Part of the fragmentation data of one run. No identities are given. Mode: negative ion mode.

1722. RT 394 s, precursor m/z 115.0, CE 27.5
mz:70.9 ab:2
mz:75.0 ab:1
mz:96.9 ab:1
mz:114.9 ab:100

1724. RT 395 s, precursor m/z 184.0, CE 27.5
mz:69.0 ab:11
mz:89.0 ab:70
mz:93.0 ab:18
mz:101.0 ab:18
mz:109.0 ab:21
mz:125.0 ab:16
mz:138.3 ab:14
mz:139.0 ab:69
mz:140.1 ab:12
mz:155.1 ab:27
mz:157.2 ab:12
mz:165.0 ab:100
mz:166.2 ab:20
mz:167.2 ab:20

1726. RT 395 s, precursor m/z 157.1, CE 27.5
mz:71.1 ab:1
mz:85.8 ab:1
mz:96.8 ab:2
mz:99.0 ab:2
mz:101.1 ab:1
mz:111.9 ab:1
mz:113.0 ab:10
mz:114.0 ab:1
mz:125.0 ab:1
mz:129.0 ab:1
mz:138.0 ab:1
mz:138.9 ab:11
mz:157.0 ab:100

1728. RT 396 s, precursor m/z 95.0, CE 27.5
mz:94.0 ab:4
mz:95.0 ab:100

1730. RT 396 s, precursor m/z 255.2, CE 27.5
mz:235.9 ab:16
mz:236.8 ab:100
mz:238.2 ab:5
mz:245.6 ab:12
mz:246.6 ab:11
mz:255.1 ab:25

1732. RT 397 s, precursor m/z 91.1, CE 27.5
mz:58.9 ab:6
mz:70.9 ab:8
mz:89.0 ab:3
mz:91.0 ab:100

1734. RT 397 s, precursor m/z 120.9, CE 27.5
mz:77.1 ab:3
mz:92.9 ab:1
mz:120.9 ab:100

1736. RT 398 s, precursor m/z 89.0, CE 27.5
mz:88.2 ab:7
mz:88.9 ab:100

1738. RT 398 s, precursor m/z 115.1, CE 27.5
mz:58.9 ab:1
mz:70.9 ab:1
mz:87.0 ab:1
mz:96.9 ab:1
mz:114.9 ab:100

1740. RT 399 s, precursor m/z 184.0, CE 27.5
mz:69.1 ab:15
mz:88.9 ab:80
mz:101.0 ab:22
mz:109.1 ab:26
mz:136.9 ab:20
mz:139.1 ab:100
mz:139.9 ab:21
mz:141.2 ab:14
mz:153.2 ab:10
mz:154.9 ab:11
mz:156.9 ab:20
mz:165.0 ab:80
mz:166.0 ab:23
mz:167.1 ab:25

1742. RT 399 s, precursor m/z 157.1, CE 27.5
mz:78.9 ab:1
mz:83.1 ab:1
mz:84.9 ab:1
mz:95.7 ab:1
mz:101.0 ab:1
mz:111.1 ab:2
mz:111.8 ab:1
mz:113.0 ab:6
mz:127.9 ab:1
mz:128.9 ab:1
mz:138.1 ab:1
mz:139.0 ab:9
mz:148.9 ab:1
mz:157.0 ab:100

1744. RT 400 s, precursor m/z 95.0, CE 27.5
mz:94.1 ab:9
mz:94.9 ab:100

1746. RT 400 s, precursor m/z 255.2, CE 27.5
mz:211.0 ab:6
mz:227.2 ab:4
mz:235.8 ab:8
mz:236.9 ab:100
mz:237.8 ab:17
mz:243.2 ab:4
mz:246.0 ab:15
mz:247.1 ab:4
mz:255.1 ab:21

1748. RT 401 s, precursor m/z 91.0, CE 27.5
mz:58.9 ab:5
mz:71.0 ab:7
mz:89.0 ab:3
mz:90.9 ab:100

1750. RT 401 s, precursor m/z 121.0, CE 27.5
mz:76.9 ab:6
mz:121.0 ab:100

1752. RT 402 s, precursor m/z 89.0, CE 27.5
mz:88.1 ab:3
mz:88.9 ab:100

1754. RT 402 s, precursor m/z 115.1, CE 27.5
mz:71.0 ab:1
mz:97.0 ab:2
mz:115.0 ab:100

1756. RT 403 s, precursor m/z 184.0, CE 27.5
mz:69.0 ab:7
mz:88.9 ab:72
mz:93.3 ab:16
mz:101.0 ab:12
mz:108.9 ab:23
mz:121.0 ab:8
mz:124.6 ab:27
mz:133.2 ab:7
mz:138.1 ab:9
mz:139.0 ab:91
mz:153.2 ab:13
mz:165.0 ab:100
mz:166.1 ab:12
mz:167.1 ab:11

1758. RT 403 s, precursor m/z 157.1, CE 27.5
mz:101.0 ab:3
mz:111.2 ab:1
mz:112.4 ab:2
mz:113.1 ab:3
mz:128.0 ab:1
mz:129.2 ab:1
mz:138.9 ab:5
mz:157.1 ab:100

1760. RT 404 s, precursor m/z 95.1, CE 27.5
mz:94.0 ab:10
mz:94.9 ab:100

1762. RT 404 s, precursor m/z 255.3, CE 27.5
mz:196.0 ab:10
mz:210.9 ab:9
mz:235.8 ab:6
mz:236.9 ab:100
mz:245.1 ab:12
mz:246.0 ab:12
mz:255.5 ab:17

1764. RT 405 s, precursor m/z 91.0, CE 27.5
mz:59.0 ab:5
mz:70.9 ab:6
mz:89.0 ab:3
mz:90.9 ab:100

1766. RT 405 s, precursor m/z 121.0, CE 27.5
mz:77.0 ab:4
mz:92.9 ab:1
mz:120.9 ab:100

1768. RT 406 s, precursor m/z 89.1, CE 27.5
mz:87.9 ab:8
mz:89.0 ab:100

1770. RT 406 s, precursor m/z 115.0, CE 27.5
mz:71.0 ab:1
mz:95.9 ab:1
mz:96.9 ab:2
mz:115.0 ab:100

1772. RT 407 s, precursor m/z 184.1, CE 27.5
mz:68.9 ab:12
mz:72.9 ab:14
mz:88.9 ab:50
mz:93.1 ab:23
mz:100.9 ab:20
mz:108.9 ab:35
mz:125.0 ab:16
mz:139.0 ab:100
mz:140.0 ab:17
mz:141.1 ab:21
mz:154.8 ab:18
mz:165.1 ab:79
mz:167.1 ab:10
mz:175.0 ab:13

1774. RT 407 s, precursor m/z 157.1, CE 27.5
mz:71.0 ab:1
mz:85.1 ab:1
mz:95.0 ab:1
mz:101.0 ab:2
mz:111.1 ab:1
mz:113.0 ab:7
mz:113.9 ab:1
mz:115.8 ab:1
mz:128.0 ab:1
mz:139.1 ab:5
mz:157.0 ab:100

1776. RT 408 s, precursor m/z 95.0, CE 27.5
mz:93.9 ab:6
mz:94.9 ab:100

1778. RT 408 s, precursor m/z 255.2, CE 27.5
mz:180.7 ab:8
mz:183.1 ab:3
mz:193.1 ab:5
mz:196.2 ab:3
mz:210.3 ab:3
mz:211.1 ab:9
mz:227.9 ab:6
mz:236.3 ab:24
mz:236.9 ab:100
mz:238.0 ab:22
mz:245.9 ab:17
mz:255.2 ab:17

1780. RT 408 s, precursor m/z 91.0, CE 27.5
mz:58.9 ab:6
mz:71.0 ab:5
mz:88.9 ab:3
mz:90.9 ab:100

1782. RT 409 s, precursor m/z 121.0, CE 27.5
mz:77.0 ab:4
mz:120.9 ab:100

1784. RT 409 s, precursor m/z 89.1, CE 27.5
mz:87.9 ab:11
mz:89.0 ab:100

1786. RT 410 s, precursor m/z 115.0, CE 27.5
mz:71.0 ab:1
mz:97.0 ab:1
mz:115.0 ab:100

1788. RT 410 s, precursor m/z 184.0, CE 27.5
mz:69.0 ab:21
mz:89.1 ab:71
mz:93.1 ab:10
mz:109.0 ab:38
mz:111.0 ab:6
mz:124.0 ab:11
mz:124.9 ab:10
mz:139.0 ab:87
mz:140.0 ab:22
mz:141.1 ab:20
mz:153.1 ab:7
mz:156.9 ab:8
mz:164.9 ab:100
mz:165.8 ab:10

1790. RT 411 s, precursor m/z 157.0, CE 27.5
mz:59.0 ab:1
mz:99.0 ab:1
mz:101.0 ab:1
mz:111.0 ab:2
mz:112.3 ab:4
mz:113.0 ab:5
mz:128.0 ab:1
mz:129.0 ab:2
mz:137.9 ab:1
mz:138.9 ab:9
mz:157.1 ab:100

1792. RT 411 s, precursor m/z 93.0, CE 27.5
mz:91.8 ab:2
mz:93.0 ab:100

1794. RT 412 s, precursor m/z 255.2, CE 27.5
mz:183.3 ab:3
mz:195.9 ab:4
mz:197.0 ab:6
mz:211.1 ab:16
mz:212.0 ab:5
mz:232.9 ab:6
mz:236.0 ab:19
mz:237.1 ab:100
mz:238.1 ab:19
mz:245.2 ab:4
mz:246.2 ab:24
mz:247.0 ab:6
mz:255.2 ab:32

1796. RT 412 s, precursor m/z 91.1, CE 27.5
mz:59.0 ab:5
mz:70.9 ab:10
mz:89.0 ab:6
mz:91.0 ab:100

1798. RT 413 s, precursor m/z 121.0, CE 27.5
mz:77.1 ab:3
mz:93.1 ab:2
mz:120.9 ab:100

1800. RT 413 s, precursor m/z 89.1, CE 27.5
mz:70.7 ab:1
mz:88.9 ab:100

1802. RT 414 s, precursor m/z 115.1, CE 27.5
mz:70.9 ab:1
mz:86.0 ab:1
mz:97.0 ab:1
mz:115.0 ab:100

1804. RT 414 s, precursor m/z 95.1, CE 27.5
mz:94.1 ab:8
mz:94.9 ab:100

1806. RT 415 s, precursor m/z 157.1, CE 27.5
mz:99.1 ab:2
mz:111.0 ab:2
mz:112.9 ab:8
mz:114.1 ab:1
mz:128.0 ab:1
mz:138.0 ab:2
mz:139.0 ab:4
mz:157.0 ab:100

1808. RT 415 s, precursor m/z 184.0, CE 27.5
mz:72.9 ab:12
mz:88.9 ab:58
mz:93.1 ab:15
mz:109.1 ab:23
mz:113.0 ab:8
mz:119.0 ab:11
mz:125.2 ab:8
mz:139.0 ab:94
mz:141.0 ab:15
mz:153.0 ab:20
mz:155.0 ab:8
mz:165.0 ab:100
mz:166.1 ab:11
mz:167.0 ab:8

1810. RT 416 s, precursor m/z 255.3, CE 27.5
mz:155.0 ab:3
mz:193.1 ab:7
mz:197.0 ab:10
mz:210.9 ab:17
mz:213.1 ab:5
mz:233.3 ab:7
mz:236.1 ab:13
mz:236.9 ab:100
mz:245.7 ab:30
mz:246.7 ab:4
mz:255.0 ab:28

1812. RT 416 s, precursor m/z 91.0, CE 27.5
mz:58.9 ab:5
mz:70.9 ab:7
mz:88.9 ab:3
mz:90.9 ab:100

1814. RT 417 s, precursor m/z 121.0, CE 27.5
mz:76.9 ab:3
mz:93.1 ab:1
mz:120.9 ab:100

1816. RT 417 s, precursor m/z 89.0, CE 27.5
mz:88.0 ab:11
mz:89.0 ab:100

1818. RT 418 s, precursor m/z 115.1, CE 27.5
mz:71.0 ab:2
mz:96.9 ab:2
mz:115.1 ab:100

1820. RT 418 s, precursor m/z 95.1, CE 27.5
mz:76.9 ab:1
mz:94.9 ab:100

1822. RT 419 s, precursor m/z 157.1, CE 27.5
mz:94.8 ab:2
mz:100.8 ab:1
mz:111.1 ab:3
mz:112.0 ab:2
mz:113.0 ab:5
mz:114.2 ab:1
mz:115.1 ab:2
mz:124.9 ab:1
mz:139.1 ab:7
mz:140.0 ab:1
mz:157.0 ab:100

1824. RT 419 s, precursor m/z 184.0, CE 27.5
mz:89.0 ab:35
mz:101.0 ab:16
mz:109.1 ab:47
mz:120.9 ab:8
mz:123.1 ab:15
mz:125.0 ab:14
mz:136.9 ab:13
mz:139.0 ab:100
mz:140.0 ab:14
mz:141.0 ab:24
mz:147.0 ab:10
mz:154.9 ab:15
mz:165.0 ab:84
mz:166.0 ab:15

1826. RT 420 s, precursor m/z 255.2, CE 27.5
mz:151.2 ab:4
mz:170.4 ab:4
mz:193.3 ab:4
mz:210.1 ab:6
mz:211.1 ab:3
mz:216.8 ab:3
mz:235.7 ab:9
mz:236.9 ab:100
mz:238.0 ab:8
mz:240.5 ab:6
mz:244.8 ab:5
mz:246.0 ab:13
mz:246.9 ab:7
mz:255.3 ab:47

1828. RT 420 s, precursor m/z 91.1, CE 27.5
mz:58.9 ab:6
mz:70.9 ab:8
mz:89.0 ab:3
mz:90.9 ab:100

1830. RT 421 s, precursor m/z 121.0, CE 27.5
mz:77.0 ab:2
mz:93.1 ab:1
mz:120.9 ab:100

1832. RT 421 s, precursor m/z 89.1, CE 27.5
mz:59.0 ab:1
mz:88.9 ab:100

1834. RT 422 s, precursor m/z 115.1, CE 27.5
mz:71.0 ab:2
mz:83.1 ab:1
mz:96.9 ab:2
mz:114.9 ab:100

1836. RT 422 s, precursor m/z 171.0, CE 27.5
mz:73.3 ab:2
mz:74.9 ab:2
mz:98.9 ab:2
mz:110.8 ab:3
mz:112.8 ab:3
mz:123.1 ab:2
mz:125.1 ab:12
mz:127.1 ab:42
mz:128.0 ab:4
mz:140.9 ab:2
mz:144.0 ab:3
mz:153.1 ab:29
mz:156.0 ab:2
mz:171.1 ab:100

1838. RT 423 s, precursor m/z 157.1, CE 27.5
mz:111.1 ab:1
mz:113.1 ab:6
mz:113.8 ab:1
mz:115.0 ab:1
mz:129.0 ab:1
mz:138.1 ab:2
mz:139.0 ab:5
mz:157.1 ab:100

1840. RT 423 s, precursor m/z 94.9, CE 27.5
mz:94.0 ab:11
mz:94.9 ab:100

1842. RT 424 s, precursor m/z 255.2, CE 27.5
mz:172.9 ab:3
mz:199.1 ab:3
mz:211.1 ab:7
mz:227.3 ab:3
mz:236.0 ab:19
mz:236.8 ab:100
mz:245.0 ab:12
mz:246.0 ab:15
mz:255.0 ab:24

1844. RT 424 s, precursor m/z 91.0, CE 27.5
mz:58.9 ab:4
mz:70.9 ab:6
mz:89.0 ab:4
mz:91.0 ab:100

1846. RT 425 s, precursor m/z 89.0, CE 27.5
mz:87.9 ab:6
mz:89.0 ab:100

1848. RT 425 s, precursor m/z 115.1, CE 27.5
mz:71.0 ab:1
mz:115.0 ab:100

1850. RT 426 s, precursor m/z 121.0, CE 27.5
mz:76.9 ab:4
mz:93.0 ab:1
mz:121.0 ab:100

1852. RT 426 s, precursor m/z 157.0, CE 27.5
mz:69.0 ab:1
mz:71.1 ab:1
mz:85.0 ab:1
mz:87.0 ab:1
mz:94.8 ab:2
mz:98.8 ab:1
mz:101.0 ab:1
mz:112.4 ab:2
mz:113.1 ab:7
mz:113.8 ab:2
mz:129.0 ab:2
mz:138.0 ab:2
mz:139.0 ab:6
mz:157.0 ab:100

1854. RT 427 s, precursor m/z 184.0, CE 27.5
mz:89.0 ab:26
mz:92.9 ab:5
mz:97.0 ab:5
mz:99.2 ab:3
mz:109.0 ab:27
mz:122.9 ab:6
mz:124.9 ab:13
mz:139.0 ab:67
mz:140.0 ab:8
mz:140.9 ab:6
mz:153.0 ab:3
mz:165.1 ab:100
mz:166.3 ab:16

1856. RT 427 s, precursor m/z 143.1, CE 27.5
mz:96.1 ab:2
mz:98.3 ab:1
mz:99.1 ab:3
mz:102.9 ab:1
mz:114.0 ab:2
mz:115.1 ab:2
mz:125.1 ab:4
mz:143.1 ab:100

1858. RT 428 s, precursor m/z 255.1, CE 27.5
mz:127.1 ab:4
mz:183.0 ab:7
mz:193.0 ab:10
mz:195.3 ab:3
mz:211.1 ab:18
mz:211.9 ab:4
mz:223.0 ab:6
mz:227.0 ab:3
mz:235.9 ab:56
mz:236.9 ab:100
mz:238.0 ab:15
mz:245.7 ab:49
mz:246.5 ab:8
mz:254.9 ab:39

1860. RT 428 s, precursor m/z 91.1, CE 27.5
mz:59.1 ab:4
mz:70.9 ab:6
mz:88.5 ab:2
mz:89.1 ab:1
mz:91.0 ab:100

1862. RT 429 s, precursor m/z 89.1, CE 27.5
mz:88.0 ab:13
mz:89.0 ab:100

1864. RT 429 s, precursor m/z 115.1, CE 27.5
mz:70.9 ab:1
mz:96.9 ab:2
mz:114.9 ab:100

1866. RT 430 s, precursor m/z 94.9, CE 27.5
mz:94.8 ab:100

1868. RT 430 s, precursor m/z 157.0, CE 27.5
mz:100.9 ab:1
mz:111.1 ab:1
mz:113.0 ab:12
mz:115.1 ab:1
mz:124.1 ab:1
mz:139.1 ab:4
mz:155.1 ab:1
mz:157.1 ab:100

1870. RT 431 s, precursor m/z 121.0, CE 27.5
mz:77.0 ab:1
mz:93.1 ab:1
mz:121.0 ab:100

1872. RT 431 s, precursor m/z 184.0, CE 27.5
mz:57.0 ab:13
mz:72.8 ab:3
mz:88.9 ab:34
mz:92.9 ab:5
mz:109.0 ab:19
mz:111.0 ab:8
mz:121.0 ab:6
mz:139.0 ab:65
mz:140.9 ab:7
mz:147.1 ab:3
mz:155.1 ab:5
mz:165.1 ab:100
mz:165.9 ab:8
mz:166.9 ab:13

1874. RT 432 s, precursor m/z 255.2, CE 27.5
mz:124.9 ab:5
mz:135.0 ab:5
mz:172.7 ab:3
mz:196.5 ab:4
mz:210.0 ab:3
mz:211.2 ab:24
mz:228.3 ab:11
mz:232.0 ab:4
mz:232.7 ab:3
mz:236.9 ab:100
mz:246.9 ab:8
mz:255.0 ab:36

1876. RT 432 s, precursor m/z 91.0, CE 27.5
mz:59.0 ab:3
mz:71.0 ab:5
mz:75.1 ab:1
mz:88.9 ab:2
mz:90.9 ab:100

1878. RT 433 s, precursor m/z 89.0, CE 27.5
mz:88.2 ab:8
mz:88.9 ab:100

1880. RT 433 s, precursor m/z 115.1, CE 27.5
mz:70.9 ab:2
mz:96.9 ab:1
mz:114.9 ab:100

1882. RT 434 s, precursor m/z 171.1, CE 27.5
mz:58.7 ab:4
mz:73.0 ab:7
mz:83.0 ab:5
mz:111.2 ab:8
mz:113.0 ab:4
mz:125.0 ab:6
mz:126.4 ab:5
mz:127.0 ab:35
mz:128.1 ab:3
mz:152.0 ab:6
mz:153.0 ab:30
mz:153.9 ab:12
mz:156.1 ab:3
mz:171.1 ab:100

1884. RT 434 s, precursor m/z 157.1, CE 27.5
mz:84.1 ab:1
mz:100.9 ab:1
mz:113.0 ab:11
mz:114.0 ab:1
mz:127.8 ab:2
mz:129.1 ab:1
mz:139.0 ab:5
mz:148.8 ab:2
mz:157.1 ab:100

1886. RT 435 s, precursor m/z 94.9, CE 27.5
mz:86.1 ab:1
mz:94.8 ab:100

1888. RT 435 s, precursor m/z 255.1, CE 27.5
mz:110.8 ab:4
mz:193.0 ab:7
mz:197.0 ab:9
mz:206.8 ab:4
mz:210.9 ab:4
mz:223.2 ab:4
mz:226.5 ab:5
mz:231.7 ab:4
mz:233.2 ab:4
mz:236.0 ab:8
mz:236.9 ab:100
mz:246.1 ab:10
mz:246.9 ab:4
mz:255.0 ab:44

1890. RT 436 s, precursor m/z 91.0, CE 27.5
mz:58.9 ab:6
mz:70.9 ab:7
mz:89.0 ab:3
mz:90.9 ab:100

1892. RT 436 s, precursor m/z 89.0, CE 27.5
mz:88.0 ab:6
mz:88.9 ab:100

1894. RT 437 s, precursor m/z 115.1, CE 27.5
mz:71.1 ab:1
mz:97.1 ab:1
mz:114.9 ab:100

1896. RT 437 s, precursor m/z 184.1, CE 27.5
mz:69.0 ab:9
mz:89.0 ab:39
mz:93.0 ab:25
mz:97.0 ab:10
mz:99.1 ab:13
mz:109.0 ab:49
mz:119.1 ab:10
mz:125.2 ab:9
mz:138.9 ab:94
mz:140.1 ab:22
mz:141.1 ab:19
mz:155.0 ab:11
mz:165.0 ab:100
mz:165.9 ab:11

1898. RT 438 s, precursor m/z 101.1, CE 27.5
mz:57.0 ab:1
mz:73.0 ab:1
mz:100.9 ab:100

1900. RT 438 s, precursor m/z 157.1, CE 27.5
mz:95.1 ab:1
mz:96.9 ab:1
mz:99.1 ab:1
mz:111.0 ab:1
mz:112.4 ab:3
mz:113.1 ab:8
mz:114.8 ab:2
mz:116.0 ab:1
mz:125.9 ab:1
mz:138.0 ab:1
mz:139.0 ab:8
mz:140.1 ab:1
mz:157.0 ab:100

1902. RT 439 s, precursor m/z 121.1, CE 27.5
mz:77.0 ab:6
mz:120.9 ab:100

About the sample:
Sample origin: Rattus norvegicus
MS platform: Thermo Q Exactive Orbitrap
Study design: Study of cerebral metabolite pools in rat brain after acute cocaine injection and after withdrawal following repeated cocaine, compared with controls.
Preparation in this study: Brain hemisphere flash frozen in liquid nitrogen; reversed phase ACE Excel 2 C18-PFP column (100 x 2.1 mm, 2 um); Thermo Q Exactive Orbitrap, positive and negative modes.
Sample: method: negative mode, reversed phase C18-PFP; material: brain tissue; chromatography: Reversed phase; ACE Excel 2 C18-PFP (100 x 2.1mm, 2um)
Data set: Cocaine administration and withdrawal
Repository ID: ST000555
